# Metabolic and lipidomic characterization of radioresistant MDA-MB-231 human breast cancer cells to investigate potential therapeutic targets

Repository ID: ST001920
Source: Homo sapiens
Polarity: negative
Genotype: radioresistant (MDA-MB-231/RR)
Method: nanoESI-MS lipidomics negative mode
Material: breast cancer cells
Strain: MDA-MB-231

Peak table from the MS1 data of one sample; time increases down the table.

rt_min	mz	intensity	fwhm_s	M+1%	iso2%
0.01	805.5	4.0e3	1	-	-
0.02	596.7	3.9e3	2	-	-
0.02	607.1	4.6e3	1	-	-
0.03	790.8	2.8e3	2	-	-
0.03	1087.0	2.9e3	2	-	-
0.03	820.4	2.8e3	9	-	-
0.03	551.9	2.7e3	1	-	-
0.03	559.1	5.8e3	1	-	-
0.04	760.1	6.6e3	1	-	-
0.04	595.1	6.1e3	4	-	-
0.04	616.4	4.4e3	1	-	-
0.04	747.5	6.4e3	2	-	-
0.04	511.1	4.6e3	5	-	-
0.04	722.3	3.1e3	1	-	-
0.04	607.1	5.3e3	2	-	-
0.05	808.2	5.9e3	2	-	-
0.05	588.1	4.1e3	2	-	-
0.05	790.0	3.5e3	2	-	-
0.05	836.4	2.8e3	2	-	-
0.05	835.3	3.0e3	4	-	-
0.05	807.3	5.9e3	3	-	-
0.05	592.4	4.1e3	3	-	-
0.05	576.5	3.8e3	1	-	-
0.05	599.5	3.1e3	2	-	-
0.05	718.5	4.7e3	3	-	-
0.06	566.5	6.1e3	1	-	-
0.06	535.8	5.5e3	2	-	-
0.06	590.0	4.4e3	1	-	-
0.06	1041.3	2.9e3	7	59	-
0.06	718.7	4.2e3	1	-	-
0.06	761.5	5.2e3	5	-	-
0.06	886.9	5.0e3	2	70	-
0.06	864.6	3.2e3	3	-	-
0.06	758.7	3.1e3	3	-	-
0.06	820.6	2.8e3	3	-	-
0.06	606.2	4.0e3	2	-	-
0.06	534.3	3.9e3	8	-	-
0.06	615.0	3.7e3	4	-	-
0.06	633.1	3.6e3	5	-	-
0.06	1065.8	3.1e3	5	-	-
0.07	610.0	6.0e3	3	-	-
0.07	592.2	5.1e3	1	-	-
0.07	593.3	4.3e3	7	-	-
0.07	588.9	3.9e3	3	-	-
0.07	791.4	2.7e3	9	-	-
0.07	775.6	3.6e3	7	-	-
0.08	749.6	3.7e3	2	-	-
0.08	888.8	2.9e3	2	-	-
0.08	629.9	2.8e3	6	-	-
0.08	609.8	5.9e3	3	-	-
0.08	613.8	3.8e3	2	-	-
0.08	722.6	3.7e3	2	38	-
0.08	617.2	3.6e3	6	-	-
0.08	719.6	3.5e3	4	-	-
0.08	774.5	3.4e3	6	-	-
0.08	551.9	3.4e3	3	-	-
0.08	557.6	3.0e3	3	-	-
0.08	745.5	2.8e3	3	-	-
0.08	511.3	3.4e3	1	-	-
0.08	559.4	3.7e3	2	-	-
0.08	639.2	2.8e3	7	-	-
0.08	576.0	4.5e3	5	-	-
0.08	835.5	3.8e3	4	-	-
0.08	635.3	3.0e3	5	-	-
0.08	1036.7	3.0e3	3	-	-
0.09	587.2	6.5e3	2	-	-
0.09	721.6	3.4e3	2	-	-
0.09	581.2	3.3e3	5	-	-
0.09	549.6	3.2e3	2	-	-
0.09	1058.3	2.8e3	4	-	-
0.09	863.8	3.7e3	2	-	-
0.09	1038.5	3.1e3	2	-	-
0.09	751.5	2.9e3	5	-	-
0.09	592.1	6.2e3	9	-	-
0.09	785.0	4.8e3	3	-	-
0.09	559.7	4.3e3	5	-	-
0.09	623.6	2.9e3	5	-	-
0.09	596.1	6.3e3	13	-	-
0.09	599.6	3.6e3	3	-	-
0.09	630.2	3.5e3	10	-	-
0.09	580.9	3.3e3	5	-	-
0.09	1041.5	2.8e3	8	-	-
0.09	588.1	5.0e3	4	-	-
0.09	588.7	3.7e3	6	-	-
0.10	757.9	4.2e3	10	-	-
0.10	819.5	4.1e3	9	-	-
0.10	617.0	3.9e3	6	-	-
0.10	638.2	2.9e3	4	-	-
0.10	748.7	4.7e3	1	34	-
0.10	722.5	3.3e3	3	48	-
0.10	615.5	3.2e3	2	-	-
0.10	567.5	4.5e3	5	-	-
0.10	552.1	3.4e3	6	-	-
0.10	746.5	2.8e3	5	-	-
0.10	766.6	3.5e3	4	-	-
0.10	773.7	3.3e3	2	-	-
0.10	634.1	3.0e3	5	-	-
0.11	789.6	5.6e3	3	75	-
0.11	719.6	3.9e3	6	-	-
0.11	601.3	3.2e3	2	-	-
